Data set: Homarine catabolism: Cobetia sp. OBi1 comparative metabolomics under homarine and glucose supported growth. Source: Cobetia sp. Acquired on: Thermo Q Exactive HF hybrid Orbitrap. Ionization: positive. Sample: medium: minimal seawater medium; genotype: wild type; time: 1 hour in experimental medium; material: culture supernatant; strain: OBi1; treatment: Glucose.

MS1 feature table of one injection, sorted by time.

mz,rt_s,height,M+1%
186.186,62,4.1e4,-
147.056,62,3.5e4,-
113.046,62,3.0e4,-
359.205,62,2.3e4,-
89.060,62,2.2e4,-
314.148,62,2.1e4,-
105.070,62,1.9e4,-
117.066,62,1.8e4,-
172.153,63,3.5e4,-
428.207,63,2.7e4,-
193.134,63,2.6e4,-
340.349,63,2.3e4,-
230.085,63,1.9e4,-
107.071,64,3.3e4,-
288.944,64,2.3e4,-
172.097,64,2.2e4,-
159.031,65,2.3e4,-
180.102,65,2.3e4,-
360.181,66,9.0e4,-
84.058,66,3.2e4,-
229.073,66,1.9e4,-
112.062,67,1.3e5,-
499.188,67,9.5e4,25
105.045,67,6.1e4,-
120.081,67,2.8e4,-
325.081,67,2.7e4,-
355.935,67,2.7e4,-
227.463,67,2.3e4,-
85.040,67,2.0e4,-
165.139,67,1.9e4,-
133.064,68,3.6e4,-
220.170,68,3.0e4,-
207.124,68,2.7e4,-
77.039,68,2.6e4,-
128.144,68,2.1e4,-
186.222,68,2.1e4,-
199.054,68,2.0e4,-
358.234,68,1.9e4,-
240.104,69,5.8e4,-
315.301,69,4.6e4,-
399.110,69,4.2e4,-
246.243,69,3.6e4,-
195.123,69,3.2e4,-
316.285,69,2.4e4,-
70.041,69,2.2e4,-
344.300,69,2.2e4,-
153.091,69,2.1e4,-
305.190,69,2.1e4,-
270.038,69,1.8e4,-
146.981,70,5.8e4,-
472.177,70,4.1e4,-
189.114,70,3.2e4,-
154.123,70,2.3e4,-
312.041,71,2.9e4,-
295.026,71,2.0e4,-
136.112,71,1.7e4,-
150.027,72,7.9e4,-
279.125,72,4.2e4,-
242.106,72,3.9e4,-
178.058,72,3.2e4,-
112.113,72,2.0e4,-
352.260,72,1.9e4,-
211.108,72,1.9e4,-
228.233,73,4.4e4,-
243.207,73,2.6e4,-
68.050,73,2.3e4,-
164.067,73,2.2e4,-
129.077,73,2.1e4,-
297.042,73,2.0e4,-
115.095,73,2.2e4,-
313.177,73,2.2e4,-
111.081,73,2.0e4,-
511.069,74,2.6e4,-
141.102,74,1.8e4,-
411.990,75,2.1e4,-
164.107,75,1.9e4,-
323.057,76,2.7e4,-
437.347,76,2.6e4,-
278.066,77,3.5e4,-
227.458,77,2.0e4,-
338.093,78,3.7e4,-
428.207,78,2.3e4,-
379.141,78,2.1e4,-
272.259,78,2.1e4,-
171.186,78,1.9e4,-
105.045,79,7.0e4,-
275.278,79,3.0e4,-
521.170,79,2.5e4,-
140.071,79,2.3e4,-
243.056,79,1.9e4,-
101.116,79,1.9e4,-
371.093,80,3.2e4,-
138.092,80,2.4e4,-
318.301,80,2.3e4,-
500.190,80,2.1e4,-
94.046,80,1.8e4,-
279.060,81,3.8e4,-
263.084,81,3.5e4,-
203.101,81,2.4e4,-
175.098,81,2.1e4,-
423.157,81,1.9e4,-
155.155,81,1.8e4,-
121.076,81,1.8e4,-
231.077,81,1.7e4,-
100.088,81,1.7e4,-
354.052,82,7.6e4,-
123.085,82,1.9e4,-
144.982,83,1.2e5,-
316.321,83,2.3e4,-
288.944,83,1.9e4,-
167.093,85,2.5e4,-
136.062,85,2.2e4,-
554.177,85,3.5e4,-
213.160,85,2.1e4,-
610.185,86,4.6e4,-
628.195,86,3.1e4,-
241.004,86,2.2e4,-
708.513,87,6.6e4,57
386.154,87,6.5e4,-
196.109,87,6.0e4,-
356.132,87,5.0e4,-
275.118,87,5.0e4,-
684.204,87,4.5e4,-
536.166,87,3.8e4,-
480.158,87,3.2e4,-
663.455,87,2.3e4,-
420.333,87,1.9e4,-
341.186,88,1.3e5,-
105.045,88,7.2e4,-
340.084,88,4.0e4,-
340.191,88,3.3e4,-
326.085,88,2.6e4,-
560.472,88,2.4e4,-
370.202,89,8.5e4,-
297.113,89,7.8e4,-
342.190,89,5.2e4,-
295.134,89,4.7e4,-
240.104,89,4.1e4,-
300.123,89,4.1e4,-
354.171,89,4.1e4,-
449.338,89,4.0e4,-
338.197,89,3.9e4,-
422.143,89,3.8e4,-
341.219,89,3.8e4,-
314.085,89,3.3e4,-
291.102,89,2.8e4,-
322.166,89,2.7e4,-
350.197,89,2.2e4,-
121.029,89,2.0e4,-
386.197,90,8.2e4,-
263.107,90,6.7e4,-
388.212,90,4.0e4,-
310.144,90,3.0e4,-
331.100,90,2.8e4,-
372.239,90,2.2e4,-
314.175,91,1.3e5,29
326.175,91,1.1e5,23
283.166,91,8.6e4,-
314.233,91,7.6e4,-
362.170,91,6.3e4,-
321.089,91,6.1e4,-
279.102,91,6.1e4,-
364.197,91,5.3e4,-
141.030,91,4.6e4,-
294.171,91,4.2e4,-
332.186,91,3.7e4,-
334.202,91,3.4e4,-
235.112,91,3.1e4,-
309.113,91,3.0e4,-
281.118,92,1.4e5,-
305.115,92,9.9e4,-
269.175,92,7.7e4,-
280.176,92,6.5e4,-
302.233,92,5.7e4,-
278.118,92,4.5e4,-
219.102,92,4.3e4,-
356.187,92,3.9e4,-
314.139,92,3.4e4,-
324.181,92,3.4e4,-
261.149,92,3.4e4,-
277.084,93,1.6e5,20
358.122,93,1.2e5,-
358.165,93,6.5e4,-
293.058,93,6.1e4,-
313.155,93,5.9e4,-
308.186,93,5.0e4,-
316.212,93,4.9e4,-
292.223,93,4.9e4,-
228.106,93,4.5e4,-
308.207,93,4.4e4,-
344.186,93,3.5e4,-
295.097,93,3.4e4,-
273.149,93,3.3e4,-
224.100,93,3.3e4,-
320.186,93,3.1e4,-
322.202,93,2.7e4,-
330.264,93,2.7e4,-
326.197,93,2.5e4,-
239.165,94,8.6e4,-
288.217,94,6.6e4,-
258.207,94,6.5e4,-
261.123,94,5.8e4,-
322.187,94,5.4e4,-
264.145,94,4.8e4,-
294.155,94,4.4e4,-
277.129,94,4.4e4,-
266.160,94,3.8e4,-
249.206,94,3.7e4,-
493.328,94,3.2e4,-
98.061,94,2.3e4,-
267.196,95,7.3e4,-
233.118,95,5.2e4,-
243.160,95,4.1e4,-
247.133,95,4.0e4,-
185.154,95,4.0e4,-
205.144,95,3.9e4,-
313.213,95,3.1e4,-
318.112,95,2.9e4,-
334.166,95,2.4e4,-
282.113,96,8.8e4,-
296.207,96,8.0e4,-
286.202,96,6.5e4,-
267.102,96,6.0e4,-
234.171,96,5.6e4,-
195.138,96,1.5e5,-
247.166,96,1.1e5,-
293.196,96,8.4e4,-
279.181,96,7.6e4,-
324.239,96,7.5e4,-
310.223,96,7.3e4,-
241.144,96,4.8e4,-
259.133,96,4.7e4,-
223.112,96,4.4e4,-
116.071,96,4.4e4,-
282.170,96,4.0e4,-
235.191,96,3.5e4,-
249.112,96,3.4e4,-
306.170,96,3.3e4,-
264.069,97,1.5e5,-
251.107,97,1.3e5,-
273.089,97,1.2e5,-
225.091,97,7.4e4,-
252.123,97,5.1e4,-
340.233,97,4.7e4,-
217.123,97,4.5e4,-
135.117,97,3.9e4,-
253.144,97,3.7e4,-
246.134,97,3.7e4,-
211.170,97,3.6e4,-
177.128,97,3.5e4,-
360.202,97,3.0e4,-
251.128,97,3.0e4,-
253.123,97,2.9e4,-
149.133,97,2.8e4,-
192.139,98,1.4e5,-
181.123,98,1.4e5,-
252.181,98,9.9e4,-
260.150,98,7.1e4,-
227.128,98,6.7e4,-
229.144,98,6.5e4,-
157.123,98,5.8e4,-
290.197,98,5.5e4,-
213.113,98,5.4e4,-
203.107,98,5.3e4,-
299.128,98,5.0e4,-
323.207,98,4.5e4,-
223.170,98,4.2e4,-
270.207,98,4.1e4,-
254.139,98,3.5e4,-
253.180,98,3.2e4,-
271.202,98,3.0e4,-
298.202,98,2.7e4,-
191.165,99,1.6e5,-
98.985,99,1.2e5,-
172.170,99,1.1e5,-
342.080,99,9.7e4,-
64.017,99,8.0e4,-
308.135,99,7.9e4,-
221.154,99,7.5e4,-
254.176,99,6.4e4,-
264.109,99,4.1e4,-
221.118,99,3.1e4,-
249.149,99,2.7e4,-
202.144,100,1.5e5,-
235.155,100,1.2e5,-
272.143,100,1.1e5,-
249.170,100,1.0e5,-
225.149,100,9.3e4,-
266.197,100,8.7e4,-
213.149,100,8.5e4,-
199.133,100,7.5e4,-
209.118,100,6.5e4,-
197.154,100,5.6e4,-
267.159,100,4.6e4,-
159.031,100,4.1e4,-
238.165,101,1.2e5,-
221.139,101,1.1e5,-
284.186,101,1.0e5,-
240.181,101,9.9e4,-
95.050,101,9.5e4,-
171.102,101,8.5e4,-
125.091,101,4.7e4,-
140.011,101,4.4e4,-
371.195,101,4.3e4,-
270.170,101,4.1e4,-
248.114,101,3.8e4,-
450.195,102,1.2e5,-
253.086,102,1.1e5,-
345.169,102,1.1e5,-
183.138,102,9.1e4,-
302.244,102,8.7e4,-
245.096,102,7.9e4,-
177.149,102,7.5e4,-
91.042,102,4.8e4,-
264.160,102,4.6e4,-
318.192,102,4.4e4,-
294.228,102,4.2e4,-
248.128,102,4.0e4,-
216.124,102,3.8e4,-
282.207,102,3.7e4,-
489.088,102,3.6e4,-
257.234,103,1.5e5,-
173.081,103,1.5e5,-
211.133,103,1.2e5,-
274.202,103,1.0e5,-
115.076,103,1.0e5,-
492.325,103,9.8e4,-
235.076,103,8.9e4,-
478.209,103,7.7e4,-
266.175,103,7.3e4,-
273.127,103,6.9e4,-
197.118,103,6.8e4,-
187.097,103,6.2e4,-
77.039,103,6.0e4,-
208.170,103,5.8e4,-
247.155,103,5.6e4,-
181.086,103,5.3e4,-
155.071,103,5.2e4,-
295.212,103,5.1e4,-
284.222,103,5.0e4,-
280.212,103,4.7e4,-
206.139,103,4.7e4,-
286.166,103,4.3e4,-
235.111,103,4.2e4,-
235.170,103,3.6e4,-
178.123,104,9.3e4,-
252.217,104,9.0e4,-
228.124,104,8.7e4,-
240.160,104,5.6e4,-
264.102,104,5.5e4,-
147.117,104,5.0e4,-
276.181,104,4.0e4,-
82.053,104,3.5e4,-
169.086,105,1.6e5,-
227.165,105,1.3e5,-
169.123,105,1.2e5,-
256.155,105,1.1e5,-
209.154,105,1.1e5,-
145.123,105,9.0e4,-
262.165,105,7.7e4,-
121.102,105,7.5e4,-
262.144,105,7.1e4,-
250.053,105,6.5e4,-
179.107,105,5.8e4,-
170.027,105,5.7e4,-
191.107,105,5.7e4,-
396.395,105,5.6e4,-
298.164,105,5.4e4,-
294.207,105,5.1e4,-
249.103,105,5.1e4,-
232.155,105,5.1e4,-
135.081,105,5.0e4,-
233.175,105,4.7e4,-
223.133,105,4.5e4,-
245.118,105,3.7e4,-
81.045,105,1.6e5,-
111.045,105,9.2e4,-
200.092,105,9.0e4,-
245.150,105,8.2e4,-
125.097,105,6.9e4,-
222.149,105,6.4e4,-
193.123,105,5.9e4,-
224.150,105,5.8e4,-
161.096,105,5.7e4,-
169.134,105,5.0e4,-
98.061,105,4.3e4,-
150.027,105,4.0e4,-
208.155,106,1.4e5,-
232.170,106,1.3e5,-
87.045,106,8.2e4,-
105.070,106,7.3e4,-
290.233,106,6.0e4,-
189.091,106,5.2e4,-
234.149,106,4.8e4,-
212.074,107,1.6e5,-
189.103,107,1.4e5,-
155.107,107,1.3e5,-
208.134,107,1.2e5,-
226.200,107,1.1e5,-
151.112,107,1.1e5,-
